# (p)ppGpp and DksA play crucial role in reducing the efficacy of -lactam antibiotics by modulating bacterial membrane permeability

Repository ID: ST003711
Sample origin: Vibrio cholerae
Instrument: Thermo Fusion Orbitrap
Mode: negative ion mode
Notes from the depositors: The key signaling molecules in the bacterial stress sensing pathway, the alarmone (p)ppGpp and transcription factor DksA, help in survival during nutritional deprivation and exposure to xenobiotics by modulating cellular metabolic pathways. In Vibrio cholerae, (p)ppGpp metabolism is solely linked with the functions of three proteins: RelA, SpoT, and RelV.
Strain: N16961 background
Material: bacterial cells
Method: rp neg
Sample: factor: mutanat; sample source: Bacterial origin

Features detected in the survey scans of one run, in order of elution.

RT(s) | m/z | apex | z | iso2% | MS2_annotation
647 | 353.200 | 1.4e6 | 1 | 4 |
647 | 362.247 | 3.0e5 | 1 | - | C18H37NO4P-
652 | 397.227 | 5.9e5 | 1 | 4 |
652 | 421.227 | 4.3e5 | 1 | - |
654 | 688.492 | 1.6e6 | 1 | - |
654 | 481.257 | 4.4e5 | 1 | - | LPG 16:1, C22H43O9P [M-H]-
654 | 407.221 | 5.4e4 | 1 | - |
657 | 662.477 | 3.1e6 | 1 | 8 |
657 | 716.524 | 4.6e5 | 1 | 10 | PE 34:1, C39H76NO8P [M-H]-
657 | 441.253 | 2.4e5 | 1 | - |
657 | 730.464 | 1.5e5 | 1 | 8 | C36H70NNaO10P-
657 | 742.540 | 1.2e5 | 1 | - |
659 | 660.461 | 7.1e5 | 1 | - |
659 | 643.435 | 4.7e4 | 1 | - |
661 | 485.279 | 9.0e4 | - | - |
661 | 337.184 | 3.9e4 | 1 | - |
663 | 293.179 | 5.8e6 | 1 | 4 | C14H29O4S-
663 | 479.297 | 7.2e4 | - | - |
664 | 452.278 | 4.3e6 | 1 | 3 |
664 | 271.228 | 1.5e5 | - | - |
664 | 520.266 | 1.3e5 | 1 | - |
666 | 403.307 | 5.4e4 | - | - |
668 | 325.184 | 1.7e7 | 1 | 5 | C18H29O3S-
670 | 690.508 | 4.3e5 | 1 | 10 | PE 32:0, C37H74NO8P [M-H]-
670 | 393.172 | 2.5e5 | 1 | 5 | C19H30NaO5S-
673 | 478.294 | 3.4e6 | 1 | 4 | LPE 18:1, C23H46NO7P [M-H]-
673 | 546.282 | 1.5e5 | 1 | - |
675 | 693.471 | 2.8e5 | 1 | - |
675 | 297.244 | 1.6e5 | - | - |
677 | 719.487 | 1.8e6 | 1 | 9 | PG 32:1, C38H73O10P [M-H]-
677 | 658.446 | 1.9e5 | 1 | - | PE 30:2, C35H66NO8P [M-H]-
677 | 728.524 | 5.9e4 | 1 | - | PE 35:2, C40H76NO8P [M-H]-
677 | 271.228 | 5.4e4 | - | - |
677 | 782.496 | 5.4e4 | 1 | - |
679 | 714.508 | 7.9e5 | 1 | - | PE 34:2, C39H74NO8P [M-H]-
679 | 645.450 | 2.5e5 | 1 | - | PA 32:1, C35H67O8P [M-H]-
680 | 702.508 | 4.6e4 | - | - |
684 | 409.236 | 2.7e5 | 1 | - | C19H38O7P-
686 | 688.493 | 5.7e6 | 1 | 9 |
686 | 337.206 | 4.5e5 | 1 | - |
686 | 756.480 | 2.9e5 | 1 | 8 |
686 | 751.488 | 3.8e4 | 1 | - |
688 | 351.291 | 2.2e5 | 1 | - | C22H39O3-
688 | 449.312 | 6.5e4 | - | - |
688 | 194.989 | 4.4e4 | - | - |
689 | 483.273 | 1.5e6 | 1 | 4 | LPG 16:0, C22H45O9P [M-H]-
689 | 492.310 | 1.5e5 | - | - |
693 | 339.200 | 5.1e6 | 1 | 4 |
696 | 435.252 | 1.0e5 | 1 | - | C21H41O7P [M-H]-
698 | 176.998 | 4.7e4 | - | - |
698 | 353.143 | 4.5e4 | - | - |
698 | 99.926 | 4.1e4 | - | - |
700 | 115.921 | 7.1e5 | - | - |
700 | 130.944 | 4.6e5 | - | - |
700 | 100.933 | 4.2e5 | - | - |
700 | 116.928 | 3.9e5 | - | - |
700 | 381.232 | 2.2e5 | 1 | - |
700 | 132.923 | 1.3e5 | - | - |
700 | 116.921 | 8.3e4 | 1 | - |
700 | 407.188 | 7.1e4 | - | - |
700 | 101.934 | 4.9e4 | - | - |
700 | 117.928 | 4.5e4 | - | - |
700 | 82.972 | 4.0e4 | - | - |
702 | 158.978 | 2.0e5 | 1 | - |
702 | 110.976 | 1.0e5 | - | - |
702 | 80.975 | 9.6e4 | - | - |
702 | 375.275 | 8.6e4 | - | - |
702 | 429.195 | 6.0e4 | - | - |
702 | 131.944 | 5.4e4 | - | - |
702 | 226.995 | 5.3e4 | - | - |
702 | 68.996 | 4.8e4 | - | - |
702 | 130.992 | 4.5e4 | - | - |
702 | 209.004 | 4.2e4 | - | - |
702 | 824.468 | 4.1e4 | 1 | 13 |
704 | 144.992 | 4.2e4 | - | - |
706 | 509.289 | 1.1e6 | 1 | 4 |
706 | 716.525 | 2.7e5 | 1 | 8 |
706 | 744.556 | 6.2e4 | - | - |
706 | 632.430 | 4.4e4 | 1 | - |
706 | 577.276 | 4.3e4 | - | - |
706 | 818.451 | 4.0e4 | 1 | - |
707 | 714.508 | 1.1e6 | 1 | - | PE 34:2, C39H74NO8P [M-H]-
707 | 782.496 | 7.6e4 | 1 | - | C40H74NNaO10P-
711 | 174.956 | 1.7e6 | 1 | 1 |
711 | 226.966 | 6.2e4 | 1 | 19 |
711 | 425.258 | 5.5e4 | 1 | - |
713 | 304.914 | 2.5e5 | 1 | - |
713 | 372.902 | 1.1e5 | 1 | - |
713 | 144.923 | 6.6e4 | - | - |
713 | 288.937 | 6.6e4 | 1 | 17 |
713 | 162.839 | 5.1e4 | - | - |
713 | 166.924 | 4.7e4 | - | - |
714 | 164.927 | 1.4e5 | - | - |
714 | 146.961 | 9.1e4 | - | - |
714 | 160.842 | 5.9e4 | - | - |
714 | 232.915 | 5.5e4 | - | - |
716 | 168.836 | 3.5e5 | - | - |
716 | 440.889 | 9.6e4 | 1 | - |
716 | 180.862 | 8.3e4 | - | - |
716 | 134.875 | 6.4e4 | - | - |
716 | 178.865 | 5.9e4 | - | - |
716 | 174.827 | 5.7e4 | 1 | 82 |
716 | 321.904 | 5.1e4 | - | - |
718 | 170.833 | 5.3e5 | 1 | 49 |
718 | 242.944 | 3.8e5 | 1 | - |
718 | 191.946 | 2.0e5 | - | - |
718 | 174.829 | 1.1e5 | - | - |
718 | 136.872 | 8.4e4 | - | - |
718 | 197.852 | 6.0e4 | - | - |
718 | 508.877 | 5.6e4 | - | - |
720 | 327.921 | 5.0e4 | - | - |
720 | 195.855 | 5.0e4 | - | - |
720 | 154.933 | 3.9e4 | - | - |
721 | 310.931 | 1.8e5 | 1 | - |
721 | 119.947 | 1.0e5 | - | - |
721 | 259.934 | 9.7e4 | - | - |
721 | 368.890 | 4.3e4 | - | - |
721 | 198.923 | 4.3e4 | - | - |
723 | 378.919 | 1.2e5 | 1 | - |
723 | 215.922 | 4.8e4 | - | - |
723 | 300.902 | 4.2e4 | - | - |
727 | 395.909 | 4.8e4 | - | - |
727 | 543.213 | 4.3e4 | 1 | - |
727 | 238.932 | 4.0e4 | - | - |
734 | 514.893 | 4.0e4 | - | - |
736 | 446.906 | 5.7e4 | - | - |
737 | 316.948 | 9.6e4 | - | - |
741 | 248.961 | 1.5e5 | 1 | - |
744 | 384.936 | 4.2e4 | - | - |
746 | 333.938 | 4.0e4 | - | - |
752 | 230.956 | 4.6e4 | - | - |
752 | 152.978 | 4.1e4 | - | - |
753 | 122.025 | 5.6e4 | - | - |
753 | 132.868 | 4.5e4 | - | - |
762 | 80.975 | 7.1e4 | - | - |
764 | 132.868 | 6.3e4 | - | - |
769 | 145.931 | 5.3e4 | - | - |
775 | 96.960 | 4.3e4 | - | - |
778 | 122.025 | 6.3e4 | - | - |
780 | 96.969 | 4.4e4 | - | - |
789 | 93.008 | 4.6e4 | - | - |
790 | 145.931 | 5.8e4 | - | - |
792 | 87.009 | 5.4e4 | 1 | - |
794 | 96.960 | 5.9e4 | - | - |
798 | 190.928 | 2.4e5 | - | - |
798 | 187.861 | 1.9e5 | - | - |
798 | 146.938 | 1.7e5 | - | - |
798 | 162.839 | 1.1e5 | - | - |
798 | 132.868 | 6.8e4 | - | - |
798 | 214.880 | 6.7e4 | - | - |
798 | 207.919 | 4.7e4 | - | - |
798 | 96.969 | 4.2e4 | - | - |
798 | 258.916 | 4.1e4 | - | - |
800 | 87.009 | 5.7e4 | - | - |
801 | 122.025 | 6.7e4 | - | - |
801 | 93.008 | 5.2e4 | - | - |
803 | 101.024 | 3.9e4 | - | - |
824 | 119.947 | 6.3e4 | - | - |
